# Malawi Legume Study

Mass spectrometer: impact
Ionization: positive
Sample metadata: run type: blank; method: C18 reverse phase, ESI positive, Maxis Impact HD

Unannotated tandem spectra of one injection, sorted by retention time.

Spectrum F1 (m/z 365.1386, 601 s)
365.1348 999
363.2196 223
363.1713 171
363.1407 163
363.0417 62
323.1673 98
307.1831 81
307.1499 109
295.8900 68
294.1478 100
279.1167 71
253.9348 109
237.1254 73
233.1512 79
233.1116 65
226.9507 915
219.1395 65
216.9216 62
205.0846 73
198.9967 68
194.0920 73
173.0469 65
162.9937 125
159.9714 98
158.9636 926
104.0099 76
90.9751 597
87.9732 87

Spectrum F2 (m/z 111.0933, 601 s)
111.0914 999
96.0692 61

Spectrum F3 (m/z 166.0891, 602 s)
164.1206 21
148.0879 76
125.0781 54
124.0868 999
84.0428 25
83.0612 28
81.0404 22

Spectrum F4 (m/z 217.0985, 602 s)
201.1408 105
190.1365 145
186.0865 105
161.1114 85
116.0480 140
108.0688 90
90.9752 205
80.9471 999

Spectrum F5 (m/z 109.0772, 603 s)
109.0747 999
108.9558 74
108.0745 149

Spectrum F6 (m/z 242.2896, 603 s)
242.2866 999
225.1431 48
215.1489 53
210.0926 61
195.9708 118
173.9924 48
152.9653 50
150.1205 48
144.9350 66
143.0615 42
120.0814 57
107.9683 110
90.9768 55

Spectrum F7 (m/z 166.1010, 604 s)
166.0980 999
151.0082 28
148.0890 37
134.1012 24
125.0902 60
125.0680 57
124.0862 718
124.0632 54
107.0601 39
84.0428 67

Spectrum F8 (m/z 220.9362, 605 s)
191.9957 150
176.9001 44
173.9932 241
161.0854 56
142.9800 42
139.1245 44
126.0541 60
108.9852 44
94.0112 44
92.9800 44
91.9781 50
90.9763 999

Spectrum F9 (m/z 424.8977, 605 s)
363.2893 442
362.2100 328
358.9671 573
354.1454 442
335.1860 409
334.2546 573
295.9020 426
294.9373 393
290.9649 409
289.9696 475
288.9292 393
288.1641 442
287.9956 409
277.1379 377
267.1185 377
263.1616 491
250.0285 328
237.1127 672
237.0558 426
226.9144 426
217.0420 344
184.8929 344
165.0601 377
133.0861 377
126.0251 393
105.0046 393
90.9756 999
89.0607 819

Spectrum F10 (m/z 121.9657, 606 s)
121.9655 999
93.0558 97

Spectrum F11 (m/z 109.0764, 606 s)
109.2825 65
109.0757 999
108.0813 104
108.0485 52

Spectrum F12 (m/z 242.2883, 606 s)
242.2844 999
225.0630 63
213.9563 45
201.1301 81
195.9693 162
189.1183 32
156.0534 57
152.9651 57
107.9643 81
106.9517 43
90.9771 175
87.9788 59
80.9456 75

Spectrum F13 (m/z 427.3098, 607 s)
427.3040 999
425.3765 64
425.2902 68
425.2161 171
425.1872 74
425.0080 47
381.3017 42
365.1811 35
359.1176 35
358.9584 35
294.9365 69
293.1664 48
292.9084 47
272.0384 53
259.0111 76
230.9816 37
226.9530 205
225.1086 37
216.9223 44
184.8854 50
184.0600 34
169.9926 39
162.9970 39
158.9652 179
136.0074 44
130.9739 40
126.0283 42
90.9764 105

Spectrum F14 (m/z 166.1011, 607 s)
166.0979 999
151.0135 36
149.0804 17
148.0812 43
126.0827 23
125.0726 102
124.0878 669
120.0558 14
107.0593 21
85.0733 15
84.0767 22
84.0437 59
83.0583 22
83.0380 16
81.0674 15

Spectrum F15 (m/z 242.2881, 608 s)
242.2850 999
224.1215 55
213.9850 45
175.9567 48
173.9886 29
156.0096 56
107.9650 196
90.9739 67
89.9903 39

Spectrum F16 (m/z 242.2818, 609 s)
242.2835 999
213.9794 34
200.1013 24
195.9667 20
195.9481 20
187.0970 24
185.0819 25
176.0629 32
163.1122 25
159.0719 40
107.9675 149
90.9731 57
85.0994 66

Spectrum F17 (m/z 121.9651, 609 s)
121.9673 999
103.9547 119
83.0592 85
82.0631 188
80.9361 77
77.0295 104

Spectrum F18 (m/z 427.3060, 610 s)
427.3046 999
425.2845 63
425.2526 99
425.2136 45
384.2390 58
381.2517 41
369.8397 61
359.1635 103
337.1436 43
282.1100 49
243.9952 54
233.0264 40
226.9495 301
221.1127 45
219.1353 54
214.0608 65
208.9120 43
205.0483 45
198.1893 52
197.1203 47
184.0491 41
175.0321 43
158.9640 144
132.9649 43
123.0463 52
91.9765 40
90.9757 298
83.0852 60

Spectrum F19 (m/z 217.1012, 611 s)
217.1050 999
202.1199 47
173.9922 27
163.0971 30
149.0806 78
148.9417 39
148.0107 50
134.0980 47
124.0886 44
90.9763 125
80.9473 68

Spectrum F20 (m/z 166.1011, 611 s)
166.0982 999
164.1234 19
150.0704 14
149.1042 18
149.0856 54
148.0880 63
126.0861 18
126.0496 19
125.0678 64
124.0873 690
123.0774 15
117.9171 18
108.0791 16
108.0069 23
107.0598 49
84.0415 64
83.0595 31
82.0248 20

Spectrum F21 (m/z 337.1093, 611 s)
337.1066 999
335.2502 24
335.2151 24
335.1834 28
320.1379 15
297.2098 20
294.9909 15
289.8038 17
281.1743 13
221.1159 21
209.0364 17
201.9951 18
200.9453 23
193.0890 23
191.0331 29
189.1000 14
181.0771 32
170.0288 15
151.0955 18
150.0628 16
104.0138 24
80.9418 21

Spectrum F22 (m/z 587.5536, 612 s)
587.5472 999
584.4762 93
546.9941 80
494.9187 112
440.9725 82
434.7870 96
432.0268 74
408.9424 66
393.2335 66
387.9643 74
386.9605 96
368.9566 151
324.8967 66
314.0734 66
299.9365 77
261.0478 69
259.9745 72
253.9265 144
251.0860 80
236.9667 98
235.9646 109
223.9471 88
216.8984 69
195.9733 135
148.0089 82
147.0156 80
123.0391 74
90.9777 74

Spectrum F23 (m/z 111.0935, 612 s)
111.0911 999
97.0068 45

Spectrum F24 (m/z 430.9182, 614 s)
429.2839 374
429.2378 36
429.1924 36
428.3006 169
384.9498 39
365.1515 42
363.9419 49
362.9378 88
335.2218 39
319.0540 54
303.9590 34
294.9379 116
283.0933 36
230.0202 41
227.9537 181
226.9510 999
226.8994 46
224.9835 34
219.1399 44
217.0175 46
201.0188 34
195.9519 34
178.1228 33
170.9815 39
160.9688 33
158.9623 120
148.0790 59
90.9748 270

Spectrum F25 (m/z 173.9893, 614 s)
173.9913 999
136.0989 600
111.0488 511
107.9692 400
87.9816 600

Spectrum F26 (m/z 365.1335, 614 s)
365.1324 999
363.2165 98
363.1819 125
349.2028 71
340.0161 61
307.1454 81
298.0103 57
284.2977 67
239.1486 108
237.1042 74
235.0372 74
229.0764 71
228.9627 71
228.9308 71
227.9493 105
226.9513 813
220.0526 78
213.9265 61
209.0750 122
191.0091 61
168.0374 78
162.9993 74
158.9655 489
105.0028 98
95.0113 78
93.0302 67
90.9756 851
80.9444 78

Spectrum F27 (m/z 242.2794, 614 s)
226.1336 340
213.9859 360
195.9713 400
192.0020 400
177.0496 380
173.9868 579
160.0855 579
144.0817 480
127.1563 599
107.9610 500
99.1166 560
90.9750 999
86.9961 579
85.1023 620

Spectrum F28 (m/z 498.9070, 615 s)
497.2298 76
457.2685 76
386.9652 97
383.2079 94
371.9056 71
370.3553 94
365.1390 71
362.9467 91
343.7141 79
338.1594 85
311.1922 109
287.1513 91
251.0892 71
227.9587 88
227.9275 71
226.9521 999
223.0944 71
196.9688 94
191.0176 97
190.0194 120
170.0284 71
169.0263 94
167.0748 91
158.9656 361
151.0315 100
101.1182 71
94.0729 68
87.0417 132

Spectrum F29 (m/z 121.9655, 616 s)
121.9657 999
95.0606 84
83.0600 122
81.0603 115

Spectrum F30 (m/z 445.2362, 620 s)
445.2413 999
443.3366 579
443.2683 135
443.1986 71
439.3361 76
417.2425 81
400.2543 74
399.2407 119
356.1391 79
331.9489 173
312.9102 79
306.9975 76
303.9521 69
302.1650 71
270.1117 76
263.9539 135
249.9834 81
246.1771 74
237.1514 71
236.1328 71
233.0244 107
213.9813 81
205.0402 81
201.0359 86
195.9684 175
168.0418 64
158.9622 107
90.9760 92

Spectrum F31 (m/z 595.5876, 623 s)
593.3378 96
505.9277 96
504.9257 999
477.2539 99
467.1886 89
461.9834 92
429.0302 105
408.9494 99
386.9592 379
374.9922 111
368.9569 416
362.9250 114
353.1560 136
349.0338 99
331.9542 117
307.1176 130
300.9593 130
293.9265 105
285.9335 111
263.9555 250
235.9610 194
226.9518 308
195.9714 247
191.0184 96
158.9630 148
152.9667 216
131.0440 102
90.9747 204

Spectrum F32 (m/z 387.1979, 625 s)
387.1986 999
385.2584 413
385.1862 243
345.1694 74
341.1930 258
327.2241 51
319.1893 49
319.1217 106
311.1690 57
255.1172 125
255.0233 49
196.1014 66
191.0164 165
190.0174 85
184.9722 66
184.8961 57
183.0696 59
177.1097 76
169.0377 59
164.9279 49
152.0058 59
147.0158 159
143.0872 44
123.0431 47
109.0020 55
105.0059 44
90.9727 53
80.9448 44

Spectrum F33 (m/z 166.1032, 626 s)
149.0901 22
148.0891 137
125.0849 93
125.0692 185
124.0857 999
124.0474 28
109.0798 28
109.0471 23
93.9988 21
84.0427 29
83.0601 39
82.0250 21
80.9464 21

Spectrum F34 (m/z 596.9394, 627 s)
505.9231 95
504.9184 999
482.9456 114
456.9142 101
437.9308 105
436.9389 247
423.2157 95
399.9311 149
387.9518 136
386.9570 200
368.9540 514
364.9358 120
352.9023 105
331.9418 231
325.9419 92
310.2994 92
301.2005 108
300.9536 124
283.2748 120
282.9397 152
263.9566 279
235.9628 599
233.0260 159
226.9516 374
195.9681 206
185.1206 140
158.9628 101
87.0404 98

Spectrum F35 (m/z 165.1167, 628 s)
149.1742 41
148.0890 151
147.0939 127
126.0761 41
125.0876 74
125.0732 55
124.0856 999
121.0873 35
106.0681 76
103.8650 72
84.0469 39
83.0581 70

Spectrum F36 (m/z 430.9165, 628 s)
429.3242 128
429.2865 485
429.1003 55
429.0055 50
428.3027 371
391.2160 48
387.1432 76
377.2668 43
362.9143 43
358.0420 55
334.9808 59
297.1245 45
296.0103 48
294.9459 55
293.0505 48
260.9579 52
257.1330 43
252.0318 62
229.7985 52
227.9494 57
226.9528 999
194.1294 52
169.0331 48
162.0667 57
162.0214 50
160.9696 40
158.9650 530
90.9764 407

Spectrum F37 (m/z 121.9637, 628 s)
121.9659 999
95.0588 46
88.9621 80
83.0617 97
82.0649 77

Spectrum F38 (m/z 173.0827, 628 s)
158.0821 141
131.0626 150
130.0666 999
114.0572 230
93.0450 274
87.9808 230

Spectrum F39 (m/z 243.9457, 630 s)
242.2850 999
214.1069 96
187.0995 116
186.1389 61
175.9203 90
174.9432 67
168.0703 78
165.1254 46
124.0855 58
107.9682 52
90.9763 90
85.0994 84

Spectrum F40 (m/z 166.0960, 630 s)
166.0982 999
163.9521 24
149.0841 22
148.0932 31
126.0898 22
125.0806 99
124.0865 672
124.0593 18
123.9780 24
123.8593 14
123.0776 14
107.0573 31
106.0610 15
84.0438 50
83.0512 17

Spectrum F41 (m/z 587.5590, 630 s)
587.5515 999
585.5438 75
585.3839 91
585.2896 59
584.5543 47
564.2786 66
539.2817 57
494.8961 65
487.3328 48
378.1485 50
340.0750 59
328.2262 45
324.1111 43
288.1301 56
286.7206 61
264.1849 50
235.9655 75
233.0217 66
232.9958 48
226.9553 63
223.1116 91
222.0807 43
207.9558 56
170.0233 43
162.1057 45
152.9681 56
127.0749 48
90.9764 72

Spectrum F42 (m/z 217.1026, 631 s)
217.1046 999
175.0441 24
173.9864 25
90.9761 24
82.9441 31
80.9462 179
